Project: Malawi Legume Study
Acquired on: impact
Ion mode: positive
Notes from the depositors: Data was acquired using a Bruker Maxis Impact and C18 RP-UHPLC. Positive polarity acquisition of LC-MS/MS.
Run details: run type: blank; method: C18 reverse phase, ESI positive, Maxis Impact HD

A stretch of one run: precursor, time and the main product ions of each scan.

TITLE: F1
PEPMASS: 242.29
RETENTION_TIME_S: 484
77.75 / 13, 85.11 / 8, 159.10 / 10, 177.96 / 5, 184.89 / 13, 200.40 / 12, 234.99 / 5, 242.28 / 100
$$$$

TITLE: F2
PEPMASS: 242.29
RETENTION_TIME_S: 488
85.11 / 11, 107.96 / 11, 116.98 / 6, 120.09 / 7, 166.08 / 9, 182.90 / 7, 184.89 / 13, 196.13 / 5, 233.90 / 6, 242.29 / 100
$$$$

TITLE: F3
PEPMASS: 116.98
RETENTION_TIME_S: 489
74.94 / 42, 110.96 / 30, 116.98 / 100
$$$$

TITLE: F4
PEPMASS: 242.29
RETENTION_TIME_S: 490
85.11 / 11, 133.00 / 7, 162.07 / 9, 199.10 / 5, 242.29 / 100
$$$$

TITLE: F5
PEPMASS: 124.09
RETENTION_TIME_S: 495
107.07 / 11, 115.98 / 6, 116.97 / 6, 122.11 / 4, 123.97 / 3, 124.06 / 4, 124.09 / 100
$$$$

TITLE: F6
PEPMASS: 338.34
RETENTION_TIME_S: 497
81.08 / 5, 83.09 / 8, 97.10 / 3, 109.11 / 2, 111.12 / 3, 114.09 / 4, 121.11 / 6, 125.10 / 2, 128.11 / 3, 139.12 / 4,
142.13 / 4, 149.14 / 3, 151.15 / 3, 156.14 / 3, 163.15 / 3, 170.16 / 4, 254.25 / 4, 303.31 / 8, 321.32 / 17, 322.32 / 4,
338.10 / 3, 338.34 / 100
$$$$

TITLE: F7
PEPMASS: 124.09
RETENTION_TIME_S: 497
123.07 / 2, 123.10 / 26, 124.04 / 6, 124.09 / 100
$$$$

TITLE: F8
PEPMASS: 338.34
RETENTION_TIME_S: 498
83.09 / 8, 86.10 / 5, 97.10 / 9, 111.09 / 8, 114.10 / 10, 121.11 / 12, 123.12 / 6, 149.13 / 6, 184.89 / 6, 191.18 / 6,
214.11 / 5, 237.22 / 5, 244.84 / 5, 276.03 / 5, 296.33 / 5, 321.32 / 41, 322.28 / 5, 322.31 / 10, 336.22 / 5, 338.11 / 15,
338.19 / 6, 338.35 / 100
$$$$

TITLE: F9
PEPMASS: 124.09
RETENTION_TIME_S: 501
92.95 / 1, 104.59 / 2, 115.97 / 2, 116.98 / 3, 118.90 / 2, 123.89 / 1, 124.04 / 1, 124.09 / 100
$$$$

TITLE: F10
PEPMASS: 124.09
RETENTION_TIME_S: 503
83.07 / 3, 84.05 / 1, 107.07 / 1, 115.97 / 1, 124.09 / 100
$$$$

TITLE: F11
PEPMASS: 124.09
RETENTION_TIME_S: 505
83.07 / 3, 84.06 / 3, 96.09 / 1, 100.95 / 1, 109.69 / 2, 115.97 / 3, 116.98 / 1, 123.97 / 3, 124.01 / 2, 124.04 / 1,
124.09 / 100
$$$$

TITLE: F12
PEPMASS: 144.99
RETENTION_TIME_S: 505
103.97 / 5, 104.05 / 8, 117.98 / 5, 119.98 / 5, 121.94 / 5, 121.97 / 100, 131.97 / 14, 144.98 / 24
$$$$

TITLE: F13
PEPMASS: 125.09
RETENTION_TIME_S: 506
83.07 / 94, 115.97 / 34, 116.98 / 34, 125.05 / 11, 125.08 / 100, 125.11 / 20
$$$$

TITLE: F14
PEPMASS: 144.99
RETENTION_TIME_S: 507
104.96 / 5, 121.97 / 100, 122.97 / 6, 131.97 / 15, 144.99 / 25
$$$$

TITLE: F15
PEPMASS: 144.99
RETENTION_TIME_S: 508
117.98 / 5, 121.97 / 100, 123.97 / 8, 131.96 / 24, 144.98 / 24
$$$$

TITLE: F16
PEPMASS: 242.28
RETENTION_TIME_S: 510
85.02 / 7, 85.12 / 6, 99.12 / 7, 134.05 / 9, 160.08 / 6, 184.89 / 11, 185.08 / 6, 242.28 / 100
$$$$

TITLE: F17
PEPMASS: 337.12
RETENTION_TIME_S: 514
82.95 / 8, 83.09 / 5, 135.13 / 6, 140.98 / 6, 168.15 / 5, 191.10 / 5, 214.87 / 5, 219.14 / 5, 219.98 / 7, 276.16 / 5,
308.90 / 5, 309.09 / 5, 321.31 / 7, 335.14 / 5, 335.21 / 4, 337.06 / 7, 337.11 / 100, 337.18 / 7
$$$$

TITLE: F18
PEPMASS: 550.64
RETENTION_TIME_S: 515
164.09 / 5, 184.90 / 4, 191.06 / 6, 218.92 / 6, 282.29 / 5, 285.81 / 5, 298.35 / 18, 299.35 / 6, 316.23 / 4, 383.13 / 5,
389.82 / 5, 410.04 / 5, 443.27 / 4, 447.71 / 4, 503.74 / 7, 503.83 / 4, 523.62 / 4, 548.07 / 4, 550.55 / 5, 550.63 / 100,
550.71 / 4, 550.96 / 5
$$$$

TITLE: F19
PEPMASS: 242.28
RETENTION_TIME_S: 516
82.95 / 5, 85.11 / 16, 109.31 / 6, 159.96 / 5, 184.06 / 3, 184.89 / 13, 205.13 / 3, 206.09 / 5, 210.89 / 4, 222.21 / 6,
233.84 / 4, 233.90 / 5, 242.28 / 100
$$$$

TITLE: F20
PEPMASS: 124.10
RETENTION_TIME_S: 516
84.09 / 1, 100.84 / 2, 102.95 / 1, 107.07 / 1, 115.96 / 1, 123.97 / 3, 124.03 / 1, 124.09 / 100
$$$$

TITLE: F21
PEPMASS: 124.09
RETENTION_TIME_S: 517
83.07 / 3, 103.76 / 2, 116.97 / 1, 123.87 / 1, 123.97 / 5, 124.06 / 3, 124.09 / 100
$$$$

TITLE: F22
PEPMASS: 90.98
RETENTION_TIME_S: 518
88.01 / 100, 89.00 / 75
$$$$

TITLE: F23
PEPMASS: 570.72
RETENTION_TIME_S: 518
141.95 / 6, 184.89 / 8, 216.19 / 10, 230.90 / 7, 246.46 / 8, 252.89 / 6, 342.77 / 13, 400.74 / 7, 401.97 / 6, 425.21 / 7,
427.99 / 6, 438.78 / 8, 482.76 / 8, 516.75 / 9, 526.94 / 7, 568.35 / 6, 568.58 / 13, 570.39 / 6, 570.52 / 10, 570.65 / 7,
570.72 / 100, 571.05 / 56
$$$$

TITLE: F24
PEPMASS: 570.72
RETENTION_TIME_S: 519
156.95 / 4, 160.12 / 5, 184.89 / 7, 200.95 / 7, 215.16 / 7, 273.19 / 8, 280.92 / 7, 323.24 / 4, 342.77 / 7, 352.81 / 7,
387.35 / 4, 404.92 / 6, 406.96 / 4, 435.38 / 5, 504.67 / 8, 538.30 / 7, 548.98 / 5, 558.65 / 7, 568.58 / 13, 570.36 / 5,
570.72 / 73, 571.06 / 100
$$$$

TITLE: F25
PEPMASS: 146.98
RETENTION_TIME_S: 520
121.97 / 13, 122.97 / 6, 123.97 / 100, 129.98 / 5, 133.96 / 13, 146.98 / 18, 147.08 / 5, 147.10 / 7
$$$$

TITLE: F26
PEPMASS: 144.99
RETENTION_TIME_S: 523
121.97 / 100, 131.97 / 11, 144.99 / 28
$$$$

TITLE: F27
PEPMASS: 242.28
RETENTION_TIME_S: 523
97.07 / 6, 107.97 / 6, 139.65 / 5, 175.04 / 5, 184.89 / 7, 233.90 / 4, 242.15 / 5, 242.29 / 100
$$$$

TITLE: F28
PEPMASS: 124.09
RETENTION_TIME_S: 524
83.07 / 2, 107.06 / 2, 123.97 / 3, 124.09 / 100, 124.21 / 2, 124.31 / 2
$$$$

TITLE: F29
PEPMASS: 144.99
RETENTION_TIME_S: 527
117.98 / 10, 121.97 / 100, 122.97 / 4, 123.97 / 8, 131.97 / 15, 144.99 / 38
$$$$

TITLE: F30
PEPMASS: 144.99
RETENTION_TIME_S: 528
121.97 / 100, 131.97 / 22, 144.98 / 25
$$$$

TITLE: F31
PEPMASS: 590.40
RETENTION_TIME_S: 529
117.97 / 6, 184.88 / 9, 226.95 / 6, 228.49 / 6, 273.19 / 6, 273.70 / 6, 284.81 / 14, 310.32 / 5, 352.81 / 13, 352.89 / 7,
421.24 / 6, 424.74 / 6, 453.24 / 6, 456.83 / 8, 523.11 / 6, 525.34 / 6, 582.75 / 6, 587.55 / 90, 588.55 / 51, 590.07 / 91,
590.40 / 100, 590.74 / 43
$$$$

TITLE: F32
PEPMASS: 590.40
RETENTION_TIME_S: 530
216.93 / 8, 258.89 / 7, 268.19 / 6, 284.80 / 9, 306.97 / 6, 310.32 / 11, 320.87 / 9, 327.33 / 7, 352.80 / 16, 369.76 / 9,
383.72 / 6, 388.85 / 6, 540.03 / 6, 546.99 / 7, 582.40 / 7, 587.55 / 95, 588.49 / 11, 588.55 / 52, 590.07 / 100, 590.41 / 85,
590.58 / 9, 590.74 / 53
$$$$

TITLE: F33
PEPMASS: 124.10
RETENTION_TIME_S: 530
82.07 / 1, 83.07 / 1, 85.29 / 2, 116.99 / 2, 123.97 / 2, 124.09 / 100
$$$$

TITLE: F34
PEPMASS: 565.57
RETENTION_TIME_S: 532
90.98 / 5, 158.97 / 11, 184.90 / 9, 226.95 / 5, 227.88 / 5, 258.90 / 5, 281.25 / 6, 281.29 / 15, 282.24 / 6, 282.28 / 49,
283.28 / 19, 294.95 / 5, 299.31 / 16, 309.33 / 10, 310.31 / 72, 311.32 / 30, 326.88 / 5, 327.34 / 23, 328.34 / 5, 352.80 / 17,
563.37 / 9, 565.57 / 100
$$$$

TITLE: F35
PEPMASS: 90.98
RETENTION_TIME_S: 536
88.01 / 69, 89.01 / 100
$$$$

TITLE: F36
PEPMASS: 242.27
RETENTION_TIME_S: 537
85.11 / 4, 184.89 / 10, 192.88 / 3, 242.11 / 6, 242.29 / 100
$$$$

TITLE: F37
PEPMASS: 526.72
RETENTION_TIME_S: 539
80.95 / 10, 132.99 / 8, 158.97 / 6, 184.89 / 30, 190.90 / 100, 191.91 / 15, 202.89 / 5, 208.91 / 16, 226.93 / 9, 226.95 / 24,
253.88 / 5, 262.04 / 5, 320.86 / 12, 322.97 / 5, 343.78 / 7, 346.79 / 8, 358.29 / 5, 388.85 / 7, 483.35 / 5, 509.42 / 6,
523.60 / 11, 526.43 / 5
$$$$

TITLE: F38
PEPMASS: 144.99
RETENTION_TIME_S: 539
121.97 / 100, 131.97 / 14, 144.99 / 28
$$$$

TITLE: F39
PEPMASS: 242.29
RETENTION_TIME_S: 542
85.11 / 13, 106.96 / 5, 178.96 / 7, 195.73 / 8, 202.00 / 13, 242.14 / 6, 242.29 / 100
$$$$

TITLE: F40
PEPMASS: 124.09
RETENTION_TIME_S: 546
84.06 / 1, 96.03 / 1, 107.07 / 1, 123.90 / 1, 123.97 / 4, 124.04 / 1, 124.09 / 100
$$$$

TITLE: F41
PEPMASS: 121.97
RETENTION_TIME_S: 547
80.95 / 5, 93.06 / 10, 109.52 / 12, 121.95 / 5, 121.97 / 100, 122.07 / 6
$$$$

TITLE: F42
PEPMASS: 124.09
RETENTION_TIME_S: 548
83.07 / 3, 84.06 / 1, 97.08 / 1, 107.07 / 1, 115.97 / 1, 116.97 / 1, 123.97 / 2, 124.02 / 1, 124.04 / 3, 124.09 / 100
$$$$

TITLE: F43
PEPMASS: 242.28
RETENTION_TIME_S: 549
95.09 / 3, 132.99 / 4, 138.10 / 7, 151.99 / 3, 173.09 / 3, 175.96 / 3, 185.90 / 5, 202.13 / 3, 203.00 / 3, 203.13 / 3,
221.98 / 3, 222.12 / 8, 242.12 / 3, 242.15 / 4, 242.24 / 14, 242.29 / 100
$$$$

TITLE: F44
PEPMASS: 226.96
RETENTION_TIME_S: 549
84.06 / 6, 90.98 / 100, 127.97 / 5, 137.76 / 11, 158.97 / 53, 184.99 / 5, 186.95 / 6, 199.99 / 7, 203.00 / 5, 210.09 / 5
$$$$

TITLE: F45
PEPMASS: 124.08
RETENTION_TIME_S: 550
83.06 / 2, 84.05 / 1, 85.75 / 1, 107.07 / 1, 108.07 / 1, 115.97 / 2, 123.97 / 3, 124.06 / 1, 124.09 / 100
$$$$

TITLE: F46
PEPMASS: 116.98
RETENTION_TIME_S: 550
74.94 / 55, 76.94 / 69, 92.96 / 89, 94.72 / 37, 100.11 / 29, 116.98 / 100
$$$$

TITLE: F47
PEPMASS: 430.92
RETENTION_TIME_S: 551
82.95 / 7, 91.99 / 9, 92.99 / 6, 140.98 / 9, 158.95 / 7, 163.01 / 7, 183.98 / 8, 184.89 / 23, 206.89 / 7, 216.93 / 11,
225.19 / 9, 226.91 / 9, 226.95 / 100, 262.99 / 7, 294.91 / 7, 315.02 / 7, 320.86 / 7, 354.30 / 7, 360.82 / 9, 369.13 / 6,
429.31 / 22, 431.27 / 8
$$$$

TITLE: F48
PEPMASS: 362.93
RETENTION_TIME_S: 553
76.71 / 13, 90.98 / 100, 158.94 / 10, 158.97 / 28, 159.97 / 5, 184.89 / 7, 226.95 / 91, 250.07 / 7, 294.93 / 7
$$$$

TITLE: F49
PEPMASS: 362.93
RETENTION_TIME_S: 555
90.98 / 100, 99.12 / 8, 122.56 / 9, 126.03 / 5, 140.00 / 7, 158.94 / 6, 158.97 / 71, 176.97 / 7, 184.89 / 14, 186.90 / 11,
190.90 / 12, 192.90 / 6, 226.87 / 6, 226.95 / 83, 232.06 / 6, 233.02 / 6, 242.84 / 6, 280.98 / 7, 303.03 / 6, 361.15 / 5,
361.39 / 6, 363.14 / 6
$$$$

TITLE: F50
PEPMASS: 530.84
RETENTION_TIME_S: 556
90.98 / 6, 158.97 / 11, 162.92 / 5, 171.08 / 7, 184.89 / 5, 190.91 / 6, 191.84 / 4, 226.95 / 100, 342.80 / 4, 490.00 / 4
$$$$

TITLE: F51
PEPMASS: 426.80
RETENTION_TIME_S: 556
90.98 / 100, 132.99 / 9, 137.07 / 6, 162.91 / 6, 167.04 / 5, 184.89 / 5, 190.59 / 5, 190.90 / 19, 198.01 / 6, 216.92 / 6,
226.95 / 8, 258.90 / 9, 289.00 / 5, 309.17 / 5, 310.83 / 5, 312.84 / 10, 351.20 / 5, 359.21 / 6, 366.98 / 5, 385.18 / 9,
406.87 / 5, 424.48 / 7
$$$$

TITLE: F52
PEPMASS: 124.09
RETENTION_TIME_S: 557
103.77 / 2, 123.97 / 6, 124.05 / 1, 124.09 / 100, 124.37 / 1
$$$$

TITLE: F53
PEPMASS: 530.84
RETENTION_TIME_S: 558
90.98 / 31, 117.10 / 9, 158.97 / 23, 184.89 / 11, 190.90 / 8, 191.90 / 9, 193.01 / 7, 208.92 / 14, 226.96 / 100, 227.20 / 7,
227.96 / 12, 244.85 / 6, 257.05 / 7, 301.08 / 6, 326.92 / 7, 349.82 / 7, 362.92 / 7, 420.78 / 9, 424.80 / 6, 425.94 / 8,
490.96 / 7, 528.45 / 9
$$$$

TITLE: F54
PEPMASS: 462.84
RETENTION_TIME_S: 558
90.98 / 50, 158.97 / 74, 179.51 / 5, 184.89 / 7, 209.08 / 6, 216.93 / 5, 226.95 / 100, 227.95 / 6, 228.96 / 5, 252.88 / 7,
294.94 / 6, 312.80 / 5, 316.01 / 5, 322.91 / 6, 337.23 / 5, 396.01 / 12, 396.20 / 5, 414.84 / 8, 420.79 / 5, 458.83 / 7,
460.26 / 5
$$$$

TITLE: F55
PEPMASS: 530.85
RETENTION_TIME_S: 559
90.98 / 20, 105.07 / 5, 125.62 / 6, 158.97 / 39, 163.03 / 6, 184.89 / 11, 192.91 / 5, 197.98 / 4, 208.99 / 6, 226.95 / 100,
228.96 / 7, 265.02 / 6, 274.88 / 8, 284.82 / 12, 296.86 / 9, 405.17 / 4, 418.80 / 5, 466.92 / 6, 466.95 / 5, 488.83 / 5
$$$$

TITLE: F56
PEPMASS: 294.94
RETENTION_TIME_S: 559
82.95 / 5, 90.96 / 5, 90.98 / 100, 97.11 / 6, 124.12 / 5, 126.10 / 10, 137.14 / 7, 158.97 / 65, 160.97 / 6, 168.03 / 6,
216.16 / 6, 226.95 / 39, 227.95 / 6, 232.13 / 5, 234.03 / 6, 248.11 / 6, 254.29 / 8
$$$$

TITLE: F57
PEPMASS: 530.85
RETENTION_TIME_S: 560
90.98 / 15, 158.97 / 33, 159.00 / 8, 171.01 / 6, 176.99 / 5, 191.91 / 11, 196.00 / 5, 196.07 / 6, 200.95 / 9, 226.95 / 100,
227.93 / 7, 227.95 / 17, 231.91 / 7, 307.82 / 7, 315.98 / 9, 352.82 / 8, 392.99 / 6, 415.80 / 7, 420.82 / 6, 490.98 / 6,
509.32 / 7, 530.86 / 6
$$$$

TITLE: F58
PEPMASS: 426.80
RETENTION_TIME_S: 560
90.98 / 100, 121.02 / 4, 184.90 / 7, 190.91 / 17, 226.95 / 17, 287.11 / 4, 312.83 / 5, 357.16 / 4, 425.30 / 5
$$$$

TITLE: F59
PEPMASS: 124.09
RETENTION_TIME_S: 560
83.07 / 5, 116.98 / 2, 123.97 / 3, 124.04 / 1, 124.09 / 100
$$$$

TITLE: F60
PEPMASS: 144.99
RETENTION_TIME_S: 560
121.97 / 100, 123.97 / 5, 131.96 / 15, 144.99 / 22
$$$$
